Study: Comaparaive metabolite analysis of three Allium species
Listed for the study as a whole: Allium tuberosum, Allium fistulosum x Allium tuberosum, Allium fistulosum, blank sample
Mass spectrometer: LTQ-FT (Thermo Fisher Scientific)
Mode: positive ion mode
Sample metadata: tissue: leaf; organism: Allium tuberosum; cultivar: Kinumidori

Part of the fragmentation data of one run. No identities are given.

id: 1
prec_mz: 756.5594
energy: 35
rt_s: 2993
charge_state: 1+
moz: [478.4938, 500.3871, 496.4153, 573.2809, 583.5072, 454.9479, 651.0347, 474.4024, 590.6546, 574.7498, 489.9993, 738.2081, 451.0612, 644.9518]
rel: [100, 51, 39, 14, 13, 12, 12, 11, 8, 7, 7, 7, 6, 4]

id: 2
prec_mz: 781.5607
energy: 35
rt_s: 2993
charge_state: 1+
moz: [500.3665, 502.5079, 518.5262, 721.2153, 503.4312, 520.3057, 684.7673, 501.3799, 764.4141, 618.7303, 597.0636, 474.2638, 431.0396, 758.6756]
rel: [100, 87, 56, 46, 42, 31, 31, 30, 23, 20, 19, 19, 18, 13]

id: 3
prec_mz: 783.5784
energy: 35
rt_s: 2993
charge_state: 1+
moz: [520.3716, 502.4665, 503.3427, 767.2187, 600.5921, 351.1925, 641.2495, 501.8467, 751.8085, 765.1457, 476.0506, 470.0719, 599.4371, 671.8215]
rel: [100, 46, 21, 19, 12, 10, 7, 6, 6, 6, 5, 5, 4, 4]

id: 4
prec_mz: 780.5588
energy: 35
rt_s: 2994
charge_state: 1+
moz: [500.4839, 520.3963, 720.2729, 744.8948, 502.5011, 518.2821, 697.3681, 373.3249, 651.5341, 597.1649, 503.5022, 523.5018, 558.4617, 619.0510]
rel: [100, 64, 62, 50, 40, 34, 24, 23, 21, 17, 11, 10, 9, 9]

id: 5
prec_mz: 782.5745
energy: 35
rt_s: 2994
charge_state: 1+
moz: [502.3513, 520.1694, 746.9081, 500.1003, 501.3727, 641.3511, 282.7897, 666.5738, 521.3920, 316.2868, 579.7325, 504.1841, 503.5167]
rel: [100, 44, 8, 7, 5, 5, 3, 3, 3, 3, 2, 2, 2]

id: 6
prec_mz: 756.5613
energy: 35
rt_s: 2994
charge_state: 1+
moz: [500.2836, 496.2737, 575.3853, 615.6218, 679.4133, 478.2031, 620.3820, 738.2900, 573.3448, 739.3009, 478.8110, 572.4859, 633.3310, 518.2596]
rel: [100, 51, 40, 37, 24, 23, 21, 16, 13, 12, 11, 11, 9, 8]

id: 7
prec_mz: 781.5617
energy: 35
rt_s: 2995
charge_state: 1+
moz: [518.1824, 520.4218, 502.3750, 500.1748, 503.3931, 597.4052, 478.8860, 333.2788, 763.2238, 721.4257, 560.4720, 722.4769, 403.9930, 519.3354]
rel: [100, 100, 82, 76, 33, 29, 25, 24, 21, 20, 16, 13, 12, 12]

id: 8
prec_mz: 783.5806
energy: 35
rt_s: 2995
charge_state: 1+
moz: [502.3504, 520.2220, 503.1973, 521.5762, 478.4448, 437.9225, 641.1526, 731.9152, 441.1498, 550.6866, 766.3015, 459.3538, 522.2908, 751.2040]
rel: [100, 78, 19, 11, 11, 10, 9, 7, 7, 7, 6, 5, 4, 4]

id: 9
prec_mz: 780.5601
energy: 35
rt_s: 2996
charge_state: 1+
moz: [500.4288, 518.2649, 502.1938, 520.3871, 719.8539, 597.6111, 720.4911, 548.4748, 721.3610, 235.0234, 744.4044, 351.2726, 399.3981, 343.1996]
rel: [100, 62, 57, 44, 35, 21, 18, 17, 16, 13, 13, 13, 10, 10]

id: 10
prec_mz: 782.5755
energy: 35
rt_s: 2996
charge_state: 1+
moz: [502.5044, 520.2546, 501.7939, 722.6159, 709.0599, 258.1554, 736.3510, 503.4824, 500.4747, 475.6870, 735.2894, 746.3348, 765.1432, 558.8635]
rel: [100, 85, 22, 20, 17, 15, 14, 12, 11, 10, 10, 8, 8, 7]

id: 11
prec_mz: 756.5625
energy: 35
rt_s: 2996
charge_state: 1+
moz: [500.3881, 495.8372, 478.4254, 608.5650, 496.5148, 589.5191, 457.8469, 718.5596, 710.9410, 697.6938, 553.1717, 643.2965]
rel: [100, 77, 60, 38, 36, 30, 18, 17, 16, 13, 12, 10]

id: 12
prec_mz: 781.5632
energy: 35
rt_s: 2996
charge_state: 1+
moz: [500.4535, 502.3387, 721.3794, 503.5328, 549.2383, 501.4868, 363.7992, 519.3301, 518.2037, 330.7857, 520.3266, 668.7351, 479.3195, 425.2691]
rel: [100, 64, 51, 33, 29, 29, 21, 18, 18, 15, 15, 13, 11, 11]

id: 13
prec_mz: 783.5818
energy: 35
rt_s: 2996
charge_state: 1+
moz: [520.2346, 502.4485, 367.2795, 500.6855, 520.9476, 622.1530, 503.5555, 521.5927, 559.4208, 654.7336, 599.6181, 337.3553, 518.2842, 501.3184]
rel: [100, 67, 39, 29, 21, 19, 16, 11, 10, 10, 9, 8, 5, 4]

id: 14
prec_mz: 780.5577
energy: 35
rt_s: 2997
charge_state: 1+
moz: [500.4149, 720.2137, 501.9543, 502.6088, 518.2084, 597.6246, 721.5380, 596.6086, 520.2363, 735.3491, 651.7564, 575.4093, 507.1213, 762.0266]
rel: [100, 73, 43, 42, 41, 23, 19, 15, 12, 12, 8, 8, 6, 5]

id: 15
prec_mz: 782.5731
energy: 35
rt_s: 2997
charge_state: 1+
moz: [520.2316, 502.3316, 503.1310, 518.7244, 521.2654, 500.4432, 723.7136, 403.3547, 504.1686, 765.6973, 522.2484, 595.7749, 491.0782, 708.9501]
rel: [100, 86, 28, 25, 16, 12, 8, 7, 6, 6, 5, 5, 5, 5]

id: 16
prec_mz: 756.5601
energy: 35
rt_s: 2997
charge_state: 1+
moz: [478.4250, 496.4016, 500.3857, 573.5849, 513.4695, 601.5604, 508.7695, 725.0421, 379.1721]
rel: [100, 89, 32, 22, 12, 10, 9, 4, 3]

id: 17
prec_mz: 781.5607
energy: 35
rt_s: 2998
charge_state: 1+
moz: [500.3918, 502.4200, 520.3201, 518.4043, 501.4322, 735.1976, 722.4094, 521.4839, 736.4315, 503.3597, 721.5327, 455.3936, 763.7424, 446.2494]
rel: [100, 59, 52, 41, 39, 23, 14, 13, 11, 11, 11, 8, 7, 6]

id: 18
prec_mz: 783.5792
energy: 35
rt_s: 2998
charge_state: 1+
moz: [502.3325, 520.2913, 599.6437, 503.1572, 500.4219, 443.2834, 724.4971, 766.2831, 491.1016, 747.5632, 258.2545, 740.1736, 641.6307, 520.9861]
rel: [100, 46, 22, 17, 14, 10, 9, 8, 7, 6, 5, 5, 5, 4]

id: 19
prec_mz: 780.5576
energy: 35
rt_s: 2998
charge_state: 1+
moz: [500.3330, 721.1617, 502.4250, 518.3645, 520.2831, 720.0856, 597.4387, 478.4760, 744.5255, 455.2779, 359.3284, 373.0432, 356.9746, 577.0224]
rel: [100, 71, 70, 61, 52, 50, 26, 25, 20, 19, 18, 18, 17, 14]

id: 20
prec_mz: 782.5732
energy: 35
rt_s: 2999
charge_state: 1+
moz: [520.3447, 502.3827, 501.5137, 503.5556, 492.3120, 445.9250, 723.4440, 764.3546, 505.9326, 443.2704, 747.0380, 652.3138, 641.7444, 285.3310]
rel: [100, 52, 20, 14, 13, 12, 11, 10, 9, 9, 9, 8, 7, 6]

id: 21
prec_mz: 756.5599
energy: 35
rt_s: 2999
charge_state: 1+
moz: [496.3940, 500.3850, 478.3287, 526.4962, 735.1592, 518.6155, 740.4359, 479.0000, 573.4108, 726.8505, 685.1855, 724.7553]
rel: [100, 90, 66, 32, 31, 24, 12, 10, 7, 6, 4, 3]

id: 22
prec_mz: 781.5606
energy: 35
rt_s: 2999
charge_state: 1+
moz: [502.4437, 500.3149, 518.2665, 520.3177, 501.4747, 640.3633, 521.7239, 721.5222, 758.7552, 258.0422, 669.7651, 761.6115, 601.0194, 503.2407]
rel: [100, 55, 31, 23, 21, 19, 14, 13, 9, 9, 8, 7, 7, 5]

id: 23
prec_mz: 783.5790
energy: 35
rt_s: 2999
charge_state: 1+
moz: [502.4080, 503.4318, 521.4225, 520.4303, 500.2222, 662.5211, 574.7360, 556.4746, 547.1237, 599.4639, 670.2980, 339.2343, 642.3239, 561.0836]
rel: [100, 44, 30, 22, 20, 11, 10, 9, 8, 7, 6, 6, 5, 4]

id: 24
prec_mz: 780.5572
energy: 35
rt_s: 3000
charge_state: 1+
moz: [502.3375, 500.3478, 520.3967, 597.7728, 720.4925, 522.9861, 721.1906, 719.7030, 518.5095, 718.5258, 242.2595, 715.7386, 478.4223, 668.6628]
rel: [100, 92, 83, 28, 28, 22, 20, 20, 19, 18, 15, 15, 14, 13]

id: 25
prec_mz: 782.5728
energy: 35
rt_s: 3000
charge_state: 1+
moz: [502.4484, 520.0574, 503.4216, 521.3767, 600.8473, 653.8417, 478.2878, 504.3655, 501.3878, 544.0876, 598.4879, 723.7582, 660.2403, 446.3788]
rel: [100, 30, 24, 22, 17, 16, 14, 12, 12, 10, 10, 10, 10, 10]

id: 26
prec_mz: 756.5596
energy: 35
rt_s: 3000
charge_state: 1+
moz: [496.3436, 500.3629, 518.5278, 478.5479, 450.6672, 599.8456, 615.5950, 595.5107, 740.6053, 713.5655, 419.2917]
rel: [100, 42, 39, 25, 19, 18, 11, 10, 9, 4, 4]

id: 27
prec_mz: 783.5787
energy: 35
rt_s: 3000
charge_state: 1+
moz: [502.5221, 503.5770, 600.6800, 337.0866, 642.6796, 520.4513, 521.5347, 599.3814, 697.7737, 655.4686, 560.0716, 397.1465, 478.4806]
rel: [100, 74, 50, 49, 45, 42, 39, 24, 18, 17, 10, 9, 7]

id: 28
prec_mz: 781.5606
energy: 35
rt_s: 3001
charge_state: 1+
moz: [502.0537, 518.4006, 597.3441, 500.3459, 520.3785, 503.1191, 478.4881, 519.3105, 735.6444, 764.6074, 493.5645, 425.3430, 419.1710, 598.7942]
rel: [100, 79, 42, 40, 34, 14, 12, 8, 8, 7, 7, 7, 6, 6]

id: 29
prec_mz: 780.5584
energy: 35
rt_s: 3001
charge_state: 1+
moz: [500.3348, 502.3690, 720.3858, 744.5030, 599.3569, 597.3251, 518.2393, 319.3282, 520.2245, 570.6939, 281.8730, 721.5283, 667.6824, 642.0837]
rel: [100, 78, 41, 35, 27, 25, 23, 19, 16, 16, 15, 15, 12, 12]

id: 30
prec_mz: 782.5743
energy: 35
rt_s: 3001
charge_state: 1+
moz: [502.3110, 520.4288, 503.4274, 501.2601, 506.8724, 642.5051, 596.5119, 434.2482, 694.1503, 518.4792, 521.6048, 599.4583, 723.6374, 485.2585]
rel: [100, 57, 28, 26, 17, 13, 13, 12, 11, 10, 9, 9, 7, 6]

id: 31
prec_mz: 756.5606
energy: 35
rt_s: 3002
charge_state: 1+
moz: [496.4135, 500.3755, 441.5115, 559.5503, 473.4727, 387.2535, 419.2035, 605.9856, 476.5029, 487.0005, 320.3339, 733.2481, 278.9567, 455.1205]
rel: [100, 82, 42, 33, 31, 28, 20, 18, 18, 17, 13, 11, 9, 7]

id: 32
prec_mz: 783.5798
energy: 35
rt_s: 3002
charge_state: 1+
moz: [502.3169, 503.3312, 520.3176, 392.7522, 521.4272, 616.5043, 504.6099, 599.4698, 642.2603, 655.4261, 485.2304, 764.5616, 500.6002, 371.2921]
rel: [100, 41, 37, 29, 28, 18, 13, 12, 11, 11, 10, 9, 8, 6]

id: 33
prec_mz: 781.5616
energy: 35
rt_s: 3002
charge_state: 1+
moz: [502.5366, 503.3539, 520.4362, 500.4653, 720.5784, 721.4302, 707.7314, 668.1938, 597.5452, 519.6087, 722.1356, 444.3087, 518.3292, 679.5624]
rel: [100, 74, 57, 43, 41, 24, 23, 22, 21, 13, 12, 11, 11, 11]

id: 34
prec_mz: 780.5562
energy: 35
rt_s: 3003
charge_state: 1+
moz: [502.3501, 500.3123, 720.3121, 520.2705, 721.2955, 518.1967, 370.9328, 597.2761, 735.1949, 605.8998, 582.4924, 455.2307, 697.4088, 577.1206]
rel: [100, 96, 67, 54, 25, 16, 15, 14, 12, 12, 11, 11, 10, 10]

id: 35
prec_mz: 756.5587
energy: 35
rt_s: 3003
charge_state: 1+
moz: [500.4420, 478.4706, 376.3790, 518.5378, 643.3577, 496.3917, 723.1678, 615.4285, 600.2872, 712.2893, 733.3757]
rel: [100, 57, 56, 51, 40, 38, 24, 22, 16, 11, 5]

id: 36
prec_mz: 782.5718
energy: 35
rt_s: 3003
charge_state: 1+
moz: [501.8169, 502.6504, 520.5648, 519.3965, 503.4734, 553.2927, 500.3789, 642.4162, 494.3728, 662.0046, 499.3857, 504.2974, 578.0032, 458.9203]
rel: [100, 61, 42, 42, 32, 27, 15, 13, 12, 11, 10, 10, 9, 8]

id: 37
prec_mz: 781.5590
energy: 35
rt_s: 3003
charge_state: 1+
moz: [502.4131, 500.4763, 518.3604, 721.3140, 520.3734, 641.9406, 722.7895, 423.2809, 521.5450, 519.4039, 579.2399, 668.8229, 762.7386, 735.2056]
rel: [100, 78, 59, 46, 27, 21, 17, 16, 16, 15, 14, 14, 11, 10]

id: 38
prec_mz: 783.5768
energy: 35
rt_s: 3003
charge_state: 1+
moz: [502.3784, 521.3231, 520.2740, 503.5165, 697.4343, 767.6992, 478.7085, 600.1635, 709.9593, 723.5014, 466.4188, 641.6250, 611.4813, 340.0485]
rel: [100, 20, 17, 15, 10, 8, 5, 5, 5, 5, 4, 4, 3, 3]

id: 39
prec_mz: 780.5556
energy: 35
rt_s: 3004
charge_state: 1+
moz: [500.3629, 520.4050, 720.5308, 719.8740, 518.2516, 478.5706, 502.5137, 744.4100, 597.6041, 446.1130, 745.0773, 445.3513, 507.2230, 499.2821]
rel: [100, 69, 49, 38, 29, 28, 25, 18, 16, 13, 13, 13, 13, 9]

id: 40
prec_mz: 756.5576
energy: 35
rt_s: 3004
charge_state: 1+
moz: [496.4201, 711.1686, 478.3660, 500.3652, 300.8159, 733.3566, 590.0063, 712.4584, 739.1651, 503.2339, 542.6236, 518.3612, 566.3115, 633.4874]
rel: [100, 53, 51, 49, 34, 33, 32, 28, 26, 22, 20, 19, 17, 16]

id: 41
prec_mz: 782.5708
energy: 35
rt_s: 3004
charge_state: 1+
moz: [520.3759, 503.5109, 502.5396, 500.4949, 569.4094, 660.1668, 519.4743, 501.5236, 518.4177, 487.1555, 632.7905, 479.5518, 429.1909, 319.2039]
rel: [100, 51, 47, 18, 18, 15, 12, 11, 10, 9, 9, 8, 7, 6]

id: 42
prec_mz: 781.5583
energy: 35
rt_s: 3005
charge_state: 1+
moz: [500.2557, 502.2634, 520.2143, 518.2695, 503.5043, 721.4105, 519.5275, 763.2742, 508.0239, 735.3475, 597.3864, 285.0644, 548.2455, 744.6375]
rel: [100, 52, 38, 31, 26, 19, 17, 15, 13, 12, 12, 11, 11, 10]

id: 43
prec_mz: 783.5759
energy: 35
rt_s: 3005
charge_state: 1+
moz: [502.4316, 520.2999, 503.4055, 521.5380, 504.2627, 501.2723, 441.3723, 544.2344, 766.1097, 283.0232, 500.4646, 655.0621, 386.1555, 599.1542]
rel: [100, 36, 27, 16, 14, 12, 7, 7, 6, 5, 4, 4, 4, 3]

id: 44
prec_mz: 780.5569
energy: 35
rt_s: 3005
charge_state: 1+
moz: [500.3795, 502.2616, 734.4085, 518.4127, 520.3774, 720.8052, 548.9866, 596.5584, 697.1487, 595.9161, 414.5039, 721.6049, 253.0990, 431.3324]
rel: [100, 78, 51, 44, 34, 31, 26, 18, 18, 16, 12, 11, 10, 8]

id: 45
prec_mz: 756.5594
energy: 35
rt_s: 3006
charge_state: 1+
moz: [496.4512, 500.4820, 478.4124, 321.2148, 695.2082, 554.0085, 258.0643, 627.6323, 739.3401, 392.2673, 605.7479, 709.7947, 606.4700, 502.2899]
rel: [100, 60, 46, 19, 16, 13, 13, 12, 10, 9, 9, 9, 7, 7]

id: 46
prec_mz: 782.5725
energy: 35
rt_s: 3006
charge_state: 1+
moz: [502.2372, 520.3029, 500.6619, 519.0552, 503.3625, 501.3639, 518.1594, 470.4741, 479.3094, 410.2501, 641.4061, 764.8667, 521.2325, 599.6484]
rel: [100, 44, 42, 26, 15, 13, 13, 12, 9, 8, 7, 7, 7, 6]

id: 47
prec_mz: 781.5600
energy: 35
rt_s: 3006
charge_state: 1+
moz: [500.3817, 502.4076, 518.3052, 501.3304, 520.2720, 748.4753, 597.4152, 521.3389, 598.7531, 762.8580, 503.3212, 722.5773, 395.1176, 697.9422]
rel: [100, 63, 42, 26, 26, 21, 18, 18, 15, 14, 13, 11, 11, 9]

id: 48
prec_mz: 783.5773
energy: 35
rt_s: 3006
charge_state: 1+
moz: [502.3638, 520.2742, 503.5141, 766.9261, 750.7100, 337.9709, 337.0860, 646.3149, 506.1498, 662.7176, 587.1526, 599.5834, 500.1832, 575.7018]
rel: [100, 62, 42, 36, 25, 22, 17, 14, 13, 11, 11, 11, 10, 9]

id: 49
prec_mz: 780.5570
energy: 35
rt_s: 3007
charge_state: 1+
moz: [520.2153, 720.2668, 500.2559, 518.5887, 721.2675, 502.4608, 478.4653, 596.6105, 597.5172, 618.7578, 499.1672, 441.3425, 505.0690, 593.1378]
rel: [100, 87, 81, 45, 34, 34, 34, 31, 28, 24, 20, 12, 12, 10]

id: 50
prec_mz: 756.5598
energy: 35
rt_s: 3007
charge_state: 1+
moz: [500.3361, 496.5679, 478.5836, 518.4693, 711.8301, 612.0478, 615.5414, 501.2026, 576.2461, 747.5368, 331.3206, 752.2515, 737.3629, 720.3527]
rel: [100, 65, 42, 42, 32, 17, 12, 11, 11, 10, 9, 8, 8, 6]

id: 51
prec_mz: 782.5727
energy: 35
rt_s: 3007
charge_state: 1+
moz: [502.3502, 548.0712, 520.2005, 598.4825, 406.0964, 749.9551, 305.3801, 581.2493, 646.4105, 496.4965, 503.5430, 546.3848, 509.0461, 521.4868]
rel: [100, 75, 68, 55, 40, 28, 26, 22, 16, 15, 15, 13, 11, 8]

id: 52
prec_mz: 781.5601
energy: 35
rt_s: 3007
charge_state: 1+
moz: [500.2849, 502.4344, 518.5265, 721.3472, 745.3110, 478.2736, 501.5904, 520.5148, 503.3997, 598.4648, 355.9686, 599.7167, 519.8128, 619.4537]
rel: [100, 68, 52, 46, 28, 21, 19, 18, 16, 13, 10, 9, 8, 7]

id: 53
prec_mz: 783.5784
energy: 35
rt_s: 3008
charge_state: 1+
moz: [502.3838, 520.4397, 503.3099, 644.8398, 521.3017, 485.3745, 501.4110, 504.2384, 764.5772, 523.2132, 522.5153, 600.6821, 555.8693, 708.9659]
rel: [100, 27, 23, 14, 12, 10, 10, 8, 8, 6, 6, 5, 5, 5]

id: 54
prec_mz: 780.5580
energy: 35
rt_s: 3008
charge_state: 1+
moz: [500.2912, 720.1624, 502.4327, 597.5322, 721.2512, 519.9948, 518.3220, 525.8127, 667.0610, 652.5700, 376.9401, 596.2979, 480.5840, 681.8010]
rel: [100, 75, 64, 40, 39, 34, 27, 16, 15, 15, 10, 9, 8, 5]

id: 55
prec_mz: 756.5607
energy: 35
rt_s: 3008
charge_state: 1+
moz: [478.4475, 500.4435, 611.2213, 601.4693, 738.0187, 596.0994, 496.2816, 606.8951, 486.2003, 713.2436, 533.2462, 615.7711, 573.5375, 303.0226]
rel: [100, 85, 37, 31, 25, 25, 18, 18, 17, 12, 11, 10, 9, 9]

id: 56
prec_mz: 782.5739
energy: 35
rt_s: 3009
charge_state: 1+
moz: [502.3859, 520.3305, 748.5010, 763.5217, 508.1841, 501.2878, 633.3095, 460.7299, 503.7808, 478.4466, 336.9339, 581.5407, 362.0209, 446.4577]
rel: [100, 23, 14, 13, 11, 10, 8, 8, 7, 6, 6, 5, 5, 4]

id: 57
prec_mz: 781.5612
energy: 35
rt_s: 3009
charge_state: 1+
moz: [502.5193, 520.4037, 518.2961, 500.3756, 501.7543, 763.4194, 721.4654, 478.4166, 543.0967, 337.0987, 708.5977, 521.5050, 652.3915, 388.2524]
rel: [100, 64, 58, 53, 24, 22, 21, 15, 13, 11, 10, 9, 9, 8]

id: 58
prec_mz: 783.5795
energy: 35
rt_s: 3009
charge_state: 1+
moz: [502.4134, 520.3478, 644.2986, 521.5032, 654.5228, 503.3556, 599.6615, 476.2587, 477.1148, 597.3915, 765.5987, 707.7451, 723.3582, 739.8591]
rel: [100, 84, 36, 33, 26, 24, 22, 19, 13, 11, 8, 6, 5, 5]

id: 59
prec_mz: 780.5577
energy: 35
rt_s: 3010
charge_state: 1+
moz: [500.3541, 502.3419, 721.5018, 720.3578, 520.1182, 478.2669, 697.8082, 441.1519, 596.6792, 358.0987, 757.6685, 744.4632, 743.6707, 568.9891]
rel: [100, 53, 41, 16, 16, 14, 12, 10, 10, 9, 8, 8, 8, 8]

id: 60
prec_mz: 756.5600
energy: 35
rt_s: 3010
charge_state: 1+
moz: [500.4440, 496.2208, 478.4595, 737.8117, 279.3144, 709.7662, 733.4108, 575.4609, 561.6983, 615.4421, 668.5301, 427.1089, 599.7188]
rel: [100, 70, 64, 38, 35, 22, 14, 11, 8, 8, 7, 5, 3]

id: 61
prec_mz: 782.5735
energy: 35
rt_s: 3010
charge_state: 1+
moz: [502.3177, 500.9691, 520.2898, 553.6863, 599.4935, 503.3644, 497.3865, 431.0450, 522.3828, 366.3997, 505.0294, 442.4999, 385.4164, 751.7888]
rel: [100, 65, 42, 33, 26, 25, 16, 15, 13, 13, 13, 8, 8, 6]

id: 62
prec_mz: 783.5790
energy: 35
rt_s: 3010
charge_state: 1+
moz: [520.4365, 502.2856, 503.5260, 501.1763, 655.1888, 500.2778, 442.9963, 764.7658, 442.2794, 765.4382, 761.1485, 266.9477, 478.4183, 766.7900]
rel: [100, 80, 28, 23, 18, 13, 12, 11, 9, 7, 6, 6, 5, 5]

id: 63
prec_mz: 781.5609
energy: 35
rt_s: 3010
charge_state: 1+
moz: [502.4291, 500.4080, 721.5068, 501.5125, 520.4023, 503.4114, 597.4341, 518.4888, 519.4877, 722.5545, 454.8779, 708.0102, 598.5202, 488.1689]
rel: [100, 66, 45, 35, 35, 25, 24, 19, 18, 13, 9, 8, 7, 7]

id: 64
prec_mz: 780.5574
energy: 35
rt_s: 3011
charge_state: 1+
moz: [520.3763, 518.2798, 721.5379, 502.5855, 720.3271, 639.8751, 500.4249, 597.2575, 306.8057, 401.0652, 583.2593, 736.2371, 691.3530, 506.7969]
rel: [100, 95, 93, 77, 76, 48, 34, 24, 23, 20, 19, 16, 15, 12]

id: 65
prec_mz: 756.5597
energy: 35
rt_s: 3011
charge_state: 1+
moz: [478.4026, 496.4313, 741.1592, 697.7455, 500.4606, 397.8508, 455.5122, 724.6498, 638.3571, 575.4435, 655.7964, 573.2951, 459.3649, 419.3715]
rel: [100, 70, 31, 22, 22, 21, 16, 13, 12, 9, 7, 7, 6, 6]

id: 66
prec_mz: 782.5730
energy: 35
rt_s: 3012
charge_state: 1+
moz: [502.4903, 520.3810, 722.3650, 500.4370, 503.4437, 518.1476, 560.2858, 761.5062, 522.3490, 385.1172, 751.4548, 282.7175, 617.8721, 464.4962]
rel: [100, 57, 30, 26, 22, 22, 14, 12, 10, 7, 7, 5, 4, 4]

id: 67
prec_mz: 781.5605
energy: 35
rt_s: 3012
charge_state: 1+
moz: [520.2701, 502.2546, 500.2651, 759.3441, 722.1484, 501.2839, 518.4468, 763.1958, 721.3388, 597.5322, 455.4888, 640.5424, 618.8992, 652.5750]
rel: [100, 67, 39, 35, 29, 27, 26, 24, 21, 20, 16, 16, 15, 13]

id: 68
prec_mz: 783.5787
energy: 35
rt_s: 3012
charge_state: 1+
moz: [520.4487, 502.4015, 521.4919, 709.3406, 504.9158, 500.5426, 599.6928, 354.9318, 503.5171, 561.3834, 528.1851, 573.3541, 767.3849, 305.1497]
rel: [100, 77, 34, 14, 7, 7, 7, 6, 5, 4, 4, 3, 3, 3]

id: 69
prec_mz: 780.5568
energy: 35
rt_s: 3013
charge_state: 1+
moz: [502.4103, 500.4780, 518.5771, 520.3479, 581.6156, 596.4785, 328.9169, 442.6528, 441.4106, 387.2897, 597.5567, 496.3391, 599.7422, 640.5730]
rel: [100, 96, 25, 21, 18, 13, 12, 11, 11, 10, 10, 10, 10, 7]

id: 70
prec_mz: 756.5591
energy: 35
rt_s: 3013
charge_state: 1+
moz: [500.3217, 496.3482, 647.5950, 478.4125, 711.2665, 518.4599, 574.4840, 600.1166, 606.8804, 734.3032, 521.9774, 318.1188, 614.5058, 728.1570]
rel: [100, 65, 36, 27, 24, 18, 17, 15, 13, 11, 8, 8, 6, 6]

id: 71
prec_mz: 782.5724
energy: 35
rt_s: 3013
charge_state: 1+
moz: [502.3196, 520.3753, 501.3998, 723.5540, 553.6480, 478.3923, 599.0497, 504.3818, 660.2458, 500.4207, 739.5931, 499.2317, 766.4914, 521.4564]
rel: [100, 51, 44, 30, 22, 20, 17, 16, 10, 10, 9, 8, 8, 8]

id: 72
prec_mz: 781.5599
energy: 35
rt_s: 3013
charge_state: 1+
moz: [500.4495, 502.3816, 518.3663, 520.3149, 519.3647, 501.6826, 721.1331, 485.3234, 503.3726, 639.4504, 668.3528, 765.3302, 443.2070, 524.4313]
rel: [100, 70, 70, 65, 59, 56, 37, 33, 32, 32, 19, 19, 16, 12]

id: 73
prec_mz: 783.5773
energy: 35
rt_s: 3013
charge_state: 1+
moz: [502.4344, 520.3005, 521.6216, 654.5096, 765.2005, 500.1802, 505.5379, 503.5432, 671.4387, 723.2961, 501.2166, 598.9931, 750.5201, 544.5644]
rel: [100, 71, 40, 24, 18, 17, 16, 16, 13, 11, 11, 9, 8, 8]

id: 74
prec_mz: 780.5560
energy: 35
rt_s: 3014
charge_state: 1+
moz: [500.3132, 502.4554, 720.4999, 520.4189, 744.7656, 518.3481, 596.3614, 618.2728, 410.3322, 597.5850, 722.8743, 327.1380, 721.4899, 522.7906]
rel: [100, 90, 76, 66, 34, 29, 26, 22, 21, 21, 15, 14, 14, 11]

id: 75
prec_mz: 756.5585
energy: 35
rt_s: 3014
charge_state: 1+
moz: [500.3939, 496.1115, 606.3557, 738.3829, 478.2186, 576.7139, 501.2009, 518.1180, 711.2629, 685.3597, 431.3638, 575.4234, 699.4351, 513.3297]
rel: [100, 61, 48, 31, 28, 27, 26, 12, 11, 10, 10, 8, 7, 6]

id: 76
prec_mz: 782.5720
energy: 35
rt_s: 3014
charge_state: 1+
moz: [502.3636, 520.3343, 503.2488, 501.4366, 619.0748, 522.3543, 519.0095, 299.0544, 719.4658, 520.9937, 432.4873, 423.3224, 337.2038, 500.0377]
rel: [100, 29, 22, 20, 18, 17, 16, 13, 10, 10, 8, 8, 8, 8]

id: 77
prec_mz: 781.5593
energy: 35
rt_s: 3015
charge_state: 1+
moz: [500.3926, 502.3164, 721.4445, 520.4086, 597.2080, 518.4537, 501.3807, 697.8690, 762.8842, 668.4268, 519.3080, 666.5029, 504.6928, 503.3812]
rel: [100, 63, 47, 46, 37, 32, 29, 23, 22, 18, 13, 11, 11, 9]

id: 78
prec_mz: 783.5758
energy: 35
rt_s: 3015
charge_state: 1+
moz: [502.4255, 503.3516, 520.3443, 521.3460, 500.6592, 504.2497, 651.8642, 522.6037, 685.3478, 640.6001, 657.6291, 500.0488, 599.5974, 270.7445]
rel: [100, 39, 31, 11, 10, 9, 8, 7, 6, 6, 6, 3, 3, 3]

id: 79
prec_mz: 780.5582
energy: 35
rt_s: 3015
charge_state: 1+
moz: [500.1076, 502.1263, 520.4980, 504.1927, 720.5891, 596.4518, 441.1643, 618.5851, 457.3729, 506.9716, 525.7098, 465.2365, 517.4153, 599.5172]
rel: [100, 97, 35, 35, 28, 22, 12, 11, 11, 10, 9, 8, 7, 7]

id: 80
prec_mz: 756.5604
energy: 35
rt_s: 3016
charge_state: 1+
moz: [500.1736, 496.2814, 478.4150, 573.4673, 615.5169, 724.5315, 561.6124, 644.8731, 575.7650, 370.1230, 456.9883]
rel: [100, 80, 28, 28, 16, 12, 11, 8, 6, 3, 3]

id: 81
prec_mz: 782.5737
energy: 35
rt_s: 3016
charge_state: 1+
moz: [502.5104, 521.5079, 501.2680, 520.3226, 500.6599, 599.6430, 763.6864, 724.7253, 439.1329, 503.2653, 642.9586, 723.7885, 544.3328, 568.2285]
rel: [100, 89, 39, 36, 28, 27, 19, 17, 15, 14, 9, 8, 7, 6]

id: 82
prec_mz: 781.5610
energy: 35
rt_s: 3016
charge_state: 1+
moz: [500.5018, 501.9060, 502.5696, 518.3541, 503.2865, 597.4143, 520.6464, 284.1724, 722.4717, 519.6156, 521.4108, 444.1337, 667.2824, 595.5983]
rel: [100, 58, 41, 27, 24, 22, 20, 18, 16, 15, 11, 11, 10, 9]

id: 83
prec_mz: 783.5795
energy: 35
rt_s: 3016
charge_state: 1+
moz: [502.4430, 520.2725, 500.2260, 599.5337, 709.5010, 503.3613, 521.5356, 642.5130, 319.3386, 767.3040, 547.4241, 487.1303, 596.5372, 338.0742]
rel: [100, 86, 31, 25, 22, 22, 19, 15, 12, 10, 8, 8, 7, 6]

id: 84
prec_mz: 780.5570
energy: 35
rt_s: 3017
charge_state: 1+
moz: [500.4473, 502.2492, 720.4622, 721.4080, 503.4471, 728.4256, 520.4459, 734.7143, 517.0570, 596.3140, 479.2989, 501.2698, 518.4350, 532.4931]
rel: [100, 87, 62, 61, 53, 50, 39, 34, 28, 24, 20, 18, 12, 11]

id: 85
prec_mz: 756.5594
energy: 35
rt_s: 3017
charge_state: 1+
moz: [500.3526, 496.3656, 478.3827, 738.4879, 710.5630, 573.5043, 276.2725, 600.7153, 319.2437, 518.3304, 676.3632, 551.6130, 454.9911, 735.5439]
rel: [100, 60, 44, 19, 18, 17, 16, 15, 15, 13, 11, 9, 9, 8]

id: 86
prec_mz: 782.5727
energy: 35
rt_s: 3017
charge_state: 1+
moz: [520.4208, 502.4304, 722.1638, 500.3558, 519.8047, 518.3107, 553.3133, 596.7335, 478.3333, 381.9349, 566.4177, 723.8364, 610.4903, 501.2501]
rel: [100, 99, 65, 59, 58, 50, 40, 30, 30, 27, 24, 20, 14, 12]

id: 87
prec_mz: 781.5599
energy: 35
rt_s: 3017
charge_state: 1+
moz: [502.4293, 500.2117, 721.2626, 518.2429, 520.3136, 598.8454, 521.4249, 598.1067, 446.4656, 425.5139, 503.2444, 698.4000, 597.4500, 335.0302]
rel: [100, 93, 80, 40, 33, 13, 9, 9, 9, 8, 8, 8, 8, 8]

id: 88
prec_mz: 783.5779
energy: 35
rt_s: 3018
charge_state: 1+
moz: [520.2102, 502.3343, 503.3412, 599.8190, 573.9482, 695.6653, 501.2277, 521.0938, 709.1607, 396.1147, 601.5357, 522.0079, 478.5522, 488.4907]
rel: [100, 56, 52, 45, 33, 16, 16, 16, 16, 14, 13, 11, 9, 7]

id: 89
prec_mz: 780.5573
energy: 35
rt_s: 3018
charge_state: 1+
moz: [500.4646, 502.3508, 520.3815, 503.6895, 721.3585, 640.0424, 479.2464, 299.0233, 518.4769, 319.3309, 478.0906, 597.5104, 720.1250, 358.6932]
rel: [100, 81, 65, 62, 53, 38, 35, 34, 34, 28, 28, 28, 24, 23]

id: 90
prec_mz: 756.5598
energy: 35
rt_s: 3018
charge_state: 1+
moz: [500.4487, 605.6053, 746.8549, 712.2051, 473.0469, 496.3013, 731.9015, 518.3772, 625.5576, 573.3077, 575.2122, 389.4532, 740.4864, 529.8555]
rel: [100, 28, 26, 20, 18, 14, 11, 10, 7, 7, 6, 6, 5, 5]

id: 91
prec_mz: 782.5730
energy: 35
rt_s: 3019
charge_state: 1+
moz: [520.2556, 501.4185, 500.5172, 502.1660, 343.2985, 736.6910, 337.4117, 597.0967, 746.8381, 502.9497, 598.7095, 574.4174, 708.9090, 763.6423]
rel: [100, 87, 86, 69, 51, 49, 42, 33, 24, 23, 22, 18, 17, 17]
